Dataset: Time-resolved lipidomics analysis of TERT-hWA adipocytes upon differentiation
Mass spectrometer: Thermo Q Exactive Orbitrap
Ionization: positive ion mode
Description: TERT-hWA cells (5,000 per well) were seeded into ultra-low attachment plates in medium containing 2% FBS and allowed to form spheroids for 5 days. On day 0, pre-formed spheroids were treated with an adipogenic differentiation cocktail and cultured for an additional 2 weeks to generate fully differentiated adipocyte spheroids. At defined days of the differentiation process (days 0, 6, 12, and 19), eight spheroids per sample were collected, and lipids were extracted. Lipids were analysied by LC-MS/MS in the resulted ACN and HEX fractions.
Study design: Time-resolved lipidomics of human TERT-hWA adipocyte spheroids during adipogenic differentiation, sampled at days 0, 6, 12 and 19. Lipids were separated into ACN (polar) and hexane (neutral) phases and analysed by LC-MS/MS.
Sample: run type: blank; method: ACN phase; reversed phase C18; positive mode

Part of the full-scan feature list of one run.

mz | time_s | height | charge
456.2305 | 217 | 8.9e4 | -
535.3065 | 217 | 7.4e4 | -
517.2957 | 217 | 5.5e4 | -
453.3415 | 217 | 2.8e4 | -
436.3642 | 217 | 2.0e4 | -
266.1967 | 217 | 1.9e4 | -
396.3116 | 220 | 3.8e4 | -
401.4110 | 220 | 2.9e4 | -
346.2956 | 220 | 2.6e4 | -
430.2658 | 220 | 2.3e4 | -
378.2130 | 220 | 1.9e4 | -
456.3689 | 223 | 1.1e5 | -
380.2798 | 223 | 7.1e4 | -
368.2800 | 223 | 6.4e4 | -
357.2039 | 223 | 3.0e4 | -
389.2689 | 223 | 2.6e4 | -
622.7739 | 223 | 2.1e4 | -
395.3565 | 226 | 1.1e5 | -
422.3847 | 226 | 9.9e4 | 1
378.3349 | 226 | 3.2e4 | -
457.2339 | 226 | 2.7e4 | -
403.3521 | 226 | 2.1e4 | -
342.3735 | 228 | 9.0e4 | -
440.8699 | 228 | 6.3e4 | -
760.5795 | 228 | 5.7e4 | -
334.2954 | 228 | 5.4e4 | -
578.3494 | 228 | 3.6e4 | -
275.2375 | 228 | 3.2e4 | -
655.3366 | 228 | 2.8e4 | -
468.3332 | 228 | 2.1e4 | -
634.8031 | 228 | 1.9e4 | -
716.5532 | 231 | 8.4e4 | -
269.1750 | 231 | 2.6e4 | -
560.8728 | 231 | 1.9e4 | -
350.2543 | 231 | 1.9e4 | -
682.3643 | 234 | 7.3e4 | 1
404.2652 | 234 | 2.2e4 | -
436.2625 | 234 | 2.1e4 | -
654.3330 | 236 | 6.7e4 | -
311.2948 | 236 | 2.9e4 | -
412.3426 | 239 | 1.0e5 | -
372.8823 | 239 | 7.2e4 | -
356.9099 | 239 | 6.1e4 | -
329.3612 | 239 | 3.8e4 | -
335.2558 | 239 | 2.7e4 | -
488.3746 | 239 | 2.4e4 | -
297.2792 | 239 | 2.2e4 | -
320.2799 | 241 | 4.3e4 | -
356.3528 | 244 | 5.5e4 | -
650.4414 | 244 | 3.0e4 | -
292.2123 | 244 | 2.5e4 | -
320.2437 | 244 | 2.4e4 | -
284.2071 | 244 | 2.4e4 | -
375.8448 | 244 | 2.2e4 | -
327.1419 | 244 | 1.9e4 | -
689.4933 | 247 | 1.0e5 | 2
711.5058 | 247 | 7.8e4 | -
740.7657 | 247 | 2.1e4 | -
667.4797 | 250 | 1.0e5 | 2
423.2918 | 250 | 2.7e4 | -
301.2934 | 250 | 2.4e4 | -
310.8512 | 250 | 2.3e4 | -
645.4667 | 252 | 1.4e5 | 2
422.3484 | 252 | 3.6e4 | -
349.2373 | 252 | 2.9e4 | -
336.3262 | 255 | 6.1e4 | -
414.2917 | 255 | 5.8e4 | -
405.1832 | 255 | 5.1e4 | -
370.3685 | 255 | 2.6e4 | -
393.2990 | 255 | 2.4e4 | -
323.1905 | 255 | 2.1e4 | -
452.3586 | 255 | 2.1e4 | -
314.2327 | 258 | 2.5e4 | -
688.5208 | 258 | 2.1e4 | -
546.3439 | 260 | 1.1e5 | -
371.1016 | 260 | 5.4e4 | -
336.2384 | 260 | 2.7e4 | -
295.1521 | 260 | 2.2e4 | -
498.2777 | 260 | 2.2e4 | -
400.2335 | 260 | 2.0e4 | -
358.3320 | 263 | 6.7e4 | -
406.2444 | 263 | 2.7e4 | -
428.3739 | 263 | 2.1e4 | -
587.3741 | 266 | 8.6e4 | 1
622.4114 | 266 | 7.9e4 | 1
271.0331 | 266 | 6.3e4 | -
605.3845 | 266 | 6.0e4 | -
332.2435 | 266 | 2.7e4 | -
530.3854 | 268 | 1.3e5 | -
485.3268 | 268 | 9.6e4 | -
441.3006 | 268 | 4.8e4 | -
437.4037 | 268 | 2.8e4 | -
260.1498 | 268 | 2.6e4 | -
453.3413 | 268 | 2.6e4 | -
331.2028 | 268 | 2.2e4 | -
392.7961 | 268 | 2.1e4 | -
308.2945 | 271 | 6.0e4 | -
391.3419 | 271 | 5.4e4 | -
282.2795 | 274 | 7.2e4 | -
355.2271 | 274 | 4.2e4 | -
430.4092 | 274 | 4.1e4 | -
492.8850 | 276 | 3.3e4 | -
329.1577 | 276 | 2.6e4 | -
284.2224 | 276 | 2.3e4 | -
347.3159 | 279 | 9.7e4 | -
425.3057 | 279 | 7.0e4 | -
688.7632 | 279 | 2.6e4 | -
536.1664 | 282 | 4.7e4 | -
486.3584 | 282 | 2.9e4 | -
566.8149 | 282 | 2.7e4 | -
328.2849 | 282 | 2.5e4 | -
385.2354 | 284 | 8.6e4 | -
876.6625 | 284 | 7.1e4 | -
332.8403 | 284 | 4.6e4 | -
322.2954 | 284 | 3.3e4 | -
272.9446 | 284 | 2.5e4 | -
359.8590 | 284 | 2.2e4 | -
447.3488 | 287 | 9.0e4 | 2
325.2716 | 287 | 7.5e4 | -
418.8102 | 287 | 4.5e4 | -
304.1758 | 287 | 3.8e4 | -
622.7734 | 287 | 3.2e4 | -
294.1916 | 287 | 3.1e4 | -
372.3476 | 287 | 2.6e4 | -
265.1799 | 287 | 2.3e4 | -
353.2480 | 290 | 1.0e5 | -
832.6367 | 290 | 7.2e4 | -
563.4044 | 290 | 4.7e4 | -
498.8278 | 290 | 3.5e4 | -
276.2173 | 290 | 3.0e4 | -
252.1813 | 292 | 2.8e4 | -
788.6103 | 295 | 7.1e4 | -
450.3798 | 295 | 3.8e4 | -
488.3747 | 295 | 3.6e4 | -
356.3163 | 295 | 2.7e4 | -
533.7185 | 298 | 6.2e4 | -
769.5475 | 301 | 1.1e5 | -
744.5842 | 301 | 9.7e4 | -
479.3864 | 301 | 4.2e4 | -
306.1915 | 301 | 3.1e4 | -
326.2539 | 301 | 2.9e4 | -
747.5347 | 303 | 1.1e5 | 2
362.3632 | 303 | 7.1e4 | -
271.2271 | 303 | 4.4e4 | -
911.5284 | 303 | 4.0e4 | -
576.8451 | 303 | 3.4e4 | -
406.2440 | 303 | 3.1e4 | -
424.2827 | 306 | 1.3e5 | -
700.5579 | 306 | 7.6e4 | -
927.5031 | 306 | 6.6e4 | 1
798.5871 | 306 | 6.3e4 | -
270.2431 | 306 | 5.2e4 | -
688.7630 | 306 | 3.3e4 | -
334.3111 | 309 | 7.4e4 | -
906.5736 | 309 | 3.9e4 | -
674.7750 | 309 | 3.8e4 | -
309.2831 | 309 | 3.4e4 | -
253.2163 | 309 | 3.3e4 | -
265.1800 | 309 | 3.3e4 | -
656.5315 | 311 | 8.2e4 | -
340.3942 | 311 | 5.9e4 | -
444.3235 | 311 | 5.1e4 | -
365.2667 | 311 | 2.9e4 | -
317.3053 | 314 | 1.2e5 | -
292.8638 | 314 | 6.0e4 | -
377.2693 | 314 | 6.0e4 | -
406.3523 | 314 | 5.7e4 | -
399.2513 | 314 | 5.2e4 | -
462.1472 | 314 | 4.3e4 | -
339.2877 | 314 | 4.0e4 | -
340.2122 | 314 | 3.7e4 | -
672.5267 | 314 | 2.9e4 | -
612.5051 | 317 | 7.5e4 | -
473.3823 | 317 | 5.6e4 | -
498.8285 | 317 | 3.3e4 | -
420.2598 | 317 | 3.1e4 | -
251.1276 | 320 | 3.3e4 | -
346.8809 | 320 | 2.9e4 | -
290.1601 | 320 | 2.7e4 | -
379.2822 | 322 | 4.7e4 | -
357.3006 | 322 | 3.8e4 | -
464.3942 | 325 | 4.1e4 | -
399.2666 | 325 | 3.9e4 | -
280.2123 | 325 | 3.7e4 | -
310.2228 | 325 | 3.6e4 | -
436.3674 | 328 | 5.9e4 | -
496.8270 | 328 | 3.9e4 | -
251.2007 | 328 | 3.4e4 | -
356.3164 | 328 | 3.3e4 | -
293.1735 | 328 | 3.2e4 | -
276.2173 | 328 | 3.0e4 | -
331.2239 | 328 | 2.8e4 | -
326.2693 | 328 | 2.6e4 | -
328.3212 | 331 | 1.1e5 | -
524.4527 | 331 | 7.7e4 | -
276.8788 | 331 | 6.0e4 | -
798.5910 | 331 | 4.0e4 | -
307.8571 | 331 | 3.9e4 | -
436.3830 | 331 | 3.5e4 | -
431.2383 | 333 | 1.2e5 | 1
484.8012 | 333 | 5.8e4 | -
262.2532 | 333 | 3.7e4 | -
267.1585 | 333 | 3.5e4 | -
252.1811 | 333 | 3.3e4 | -
374.2541 | 333 | 3.0e4 | -
480.4264 | 336 | 8.0e4 | -
261.1488 | 336 | 5.0e4 | -
508.8576 | 336 | 4.7e4 | -
524.3959 | 336 | 4.5e4 | -
294.2642 | 336 | 3.8e4 | -
375.0669 | 336 | 3.8e4 | -
391.2583 | 339 | 1.3e5 | -
420.3689 | 339 | 1.2e5 | -
391.2638 | 339 | 1.1e5 | 1
413.2382 | 339 | 7.2e4 | -
413.2439 | 339 | 6.1e4 | -
352.2335 | 339 | 4.5e4 | -
620.7762 | 339 | 4.3e4 | -
313.1625 | 339 | 4.1e4 | -
481.2550 | 339 | 4.0e4 | -
486.7979 | 339 | 3.9e4 | -
691.4190 | 339 | 3.4e4 | -
285.2427 | 339 | 3.0e4 | -
413.2300 | 339 | 2.8e4 | -
473.3227 | 341 | 7.5e4 | -
478.3534 | 341 | 6.8e4 | -
538.8005 | 341 | 6.1e4 | -
334.8372 | 341 | 4.0e4 | -
278.2693 | 341 | 3.0e4 | -
436.4003 | 344 | 1.1e5 | -
391.3059 | 344 | 9.2e4 | -
341.1576 | 344 | 4.0e4 | -
360.2384 | 344 | 3.9e4 | -
390.2493 | 344 | 3.7e4 | -
298.3108 | 344 | 3.4e4 | -
311.2949 | 344 | 2.7e4 | -
426.8422 | 347 | 1.2e5 | -
483.3776 | 347 | 1.1e5 | -
561.4272 | 347 | 8.6e4 | -
562.8181 | 347 | 7.9e4 | 1
872.5656 | 347 | 4.6e4 | -
391.3189 | 347 | 4.6e4 | -
819.5180 | 347 | 3.9e4 | -
310.9132 | 347 | 3.5e4 | -
330.2280 | 347 | 2.8e4 | -
301.2375 | 350 | 1.2e5 | -
546.4078 | 350 | 1.0e5 | -
851.5927 | 350 | 1.0e5 | -
630.8055 | 350 | 7.9e4 | -
434.3247 | 350 | 7.8e4 | -
520.3639 | 350 | 5.4e4 | -
362.3268 | 350 | 5.0e4 | -
554.7857 | 350 | 3.7e4 | -
286.2744 | 350 | 3.7e4 | -
688.7635 | 350 | 3.2e4 | -
502.4108 | 350 | 2.8e4 | -
344.2072 | 350 | 2.7e4 | -
552.7890 | 352 | 5.7e4 | -
514.8763 | 352 | 3.7e4 | -
257.1371 | 352 | 3.3e4 | -
776.8077 | 352 | 3.2e4 | -
490.3456 | 355 | 9.2e4 | -
416.8131 | 355 | 6.3e4 | -
698.7925 | 355 | 5.3e4 | -
371.1015 | 355 | 4.6e4 | -
253.2163 | 355 | 3.6e4 | -
405.3004 | 358 | 9.1e4 | -
436.3742 | 358 | 5.8e4 | -
483.2914 | 358 | 4.3e4 | -
413.2956 | 358 | 3.6e4 | -
478.4107 | 360 | 7.0e4 | -
871.5622 | 360 | 6.6e4 | -
427.2827 | 360 | 5.8e4 | -
359.8590 | 360 | 2.8e4 | -
583.2959 | 363 | 4.2e4 | -
436.3678 | 363 | 3.6e4 | -
532.3924 | 366 | 8.6e4 | 1
522.3117 | 366 | 8.1e4 | -
376.3424 | 366 | 3.9e4 | -
834.7662 | 366 | 3.5e4 | -
491.3492 | 366 | 3.4e4 | -
251.2006 | 366 | 3.0e4 | -
955.5708 | 368 | 8.0e4 | -
518.3767 | 368 | 7.2e4 | -
428.8390 | 368 | 4.6e4 | -
259.2056 | 368 | 3.0e4 | -
265.1800 | 368 | 2.8e4 | -
547.4106 | 371 | 3.7e4 | -
699.7969 | 371 | 2.9e4 | -
730.2460 | 374 | 1.1e5 | 1
364.3577 | 374 | 8.2e4 | -
482.3248 | 374 | 3.9e4 | -
322.2955 | 374 | 3.2e4 | -
504.3216 | 374 | 3.0e4 | -
257.1000 | 374 | 2.9e4 | -
967.5918 | 376 | 1.3e5 | 1
990.6684 | 376 | 6.0e4 | -
330.2641 | 376 | 3.0e4 | -
421.8892 | 376 | 2.9e4 | -
672.7784 | 379 | 4.8e4 | -
831.5755 | 382 | 7.0e4 | 1
541.4508 | 384 | 3.5e4 | -
260.1496 | 384 | 3.1e4 | -
578.4217 | 387 | 6.2e4 | -
471.3670 | 387 | 4.1e4 | -
290.1601 | 387 | 2.9e4 | -
374.8395 | 387 | 2.7e4 | -
295.1157 | 387 | 2.5e4 | -
385.8737 | 387 | 2.5e4 | -
257.1364 | 390 | 3.5e4 | -
369.1891 | 390 | 3.2e4 | -
557.4460 | 390 | 3.0e4 | -
326.2691 | 390 | 2.9e4 | -
280.0971 | 390 | 2.8e4 | -
330.2282 | 390 | 2.7e4 | -
443.3043 | 392 | 6.6e4 | -
596.5106 | 392 | 6.2e4 | -
271.0331 | 392 | 5.7e4 | -
324.3266 | 392 | 3.4e4 | -
271.2271 | 395 | 3.7e4 | -
325.1628 | 395 | 3.1e4 | -
308.2073 | 395 | 3.0e4 | -
470.3640 | 398 | 1.3e5 | -
425.3058 | 398 | 1.1e5 | 1
476.3737 | 398 | 4.6e4 | -
431.3167 | 398 | 4.2e4 | -
674.7751 | 398 | 3.7e4 | -
820.7792 | 398 | 3.3e4 | -
259.1524 | 398 | 2.6e4 | -
552.4840 | 400 | 5.8e4 | -
399.3477 | 400 | 3.9e4 | -
328.2486 | 400 | 3.2e4 | -
252.1814 | 400 | 3.0e4 | -
339.1419 | 400 | 2.7e4 | -
360.8508 | 403 | 5.3e4 | -
453.2992 | 403 | 3.6e4 | -
399.1784 | 403 | 3.3e4 | -
337.2352 | 408 | 3.4e4 | -
845.5917 | 408 | 3.0e4 | -
288.9557 | 408 | 2.9e4 | -
508.4580 | 411 | 6.4e4 | -
349.0606 | 411 | 3.9e4 | -
496.8270 | 411 | 3.7e4 | -
276.1809 | 411 | 3.3e4 | -
283.1524 | 411 | 3.1e4 | -
321.3155 | 414 | 8.7e4 | -
260.1497 | 414 | 4.2e4 | -
393.2880 | 414 | 4.1e4 | -
688.7636 | 414 | 3.9e4 | -
391.1079 | 414 | 3.5e4 | -
762.8209 | 414 | 3.3e4 | -
326.3421 | 416 | 1.1e5 | -
406.2442 | 416 | 3.4e4 | -
262.2533 | 416 | 2.9e4 | -
317.8860 | 419 | 3.3e4 | -
385.1546 | 419 | 3.1e4 | -
407.3342 | 419 | 2.9e4 | -
265.1802 | 419 | 2.5e4 | -
516.4269 | 422 | 1.2e5 | 1
464.4314 | 422 | 7.4e4 | -
489.3990 | 422 | 4.9e4 | -
421.8894 | 422 | 3.7e4 | -
371.1016 | 424 | 6.4e4 | -
336.2385 | 424 | 3.8e4 | -
348.2386 | 424 | 3.7e4 | -
253.2162 | 424 | 2.9e4 | -
490.3896 | 427 | 1.3e5 | -
364.2337 | 427 | 4.8e4 | -
759.5021 | 427 | 4.0e4 | -
373.0699 | 427 | 3.9e4 | -
468.8907 | 427 | 3.6e4 | -
302.2330 | 427 | 3.3e4 | -
365.3457 | 427 | 3.0e4 | -
445.3320 | 430 | 1.2e5 | 1
467.3140 | 430 | 1.1e5 | 1
804.2647 | 430 | 6.4e4 | -
307.8570 | 430 | 3.4e4 | -
376.3788 | 432 | 5.5e4 | -
340.3578 | 432 | 4.8e4 | -
374.2539 | 432 | 2.7e4 | -
420.4055 | 435 | 1.0e5 | -
295.2269 | 435 | 4.0e4 | -
364.8107 | 435 | 3.1e4 | -
326.2539 | 435 | 3.0e4 | -
399.2510 | 435 | 2.7e4 | -
1138.7573 | 438 | 1.1e5 | 1
564.3678 | 438 | 7.8e4 | -
901.6524 | 438 | 7.7e4 | 1
362.2172 | 438 | 6.2e4 | -
674.7753 | 438 | 3.8e4 | -
352.2485 | 438 | 3.1e4 | -
339.1417 | 438 | 2.8e4 | -
495.4144 | 440 | 1.1e5 | -
448.4003 | 440 | 5.8e4 | -
702.5369 | 440 | 4.0e4 | -
492.3681 | 443 | 9.9e4 | 1
492.4431 | 443 | 9.0e4 | -
534.4162 | 443 | 5.5e4 | -
349.2376 | 443 | 4.7e4 | -
375.0669 | 443 | 4.3e4 | -
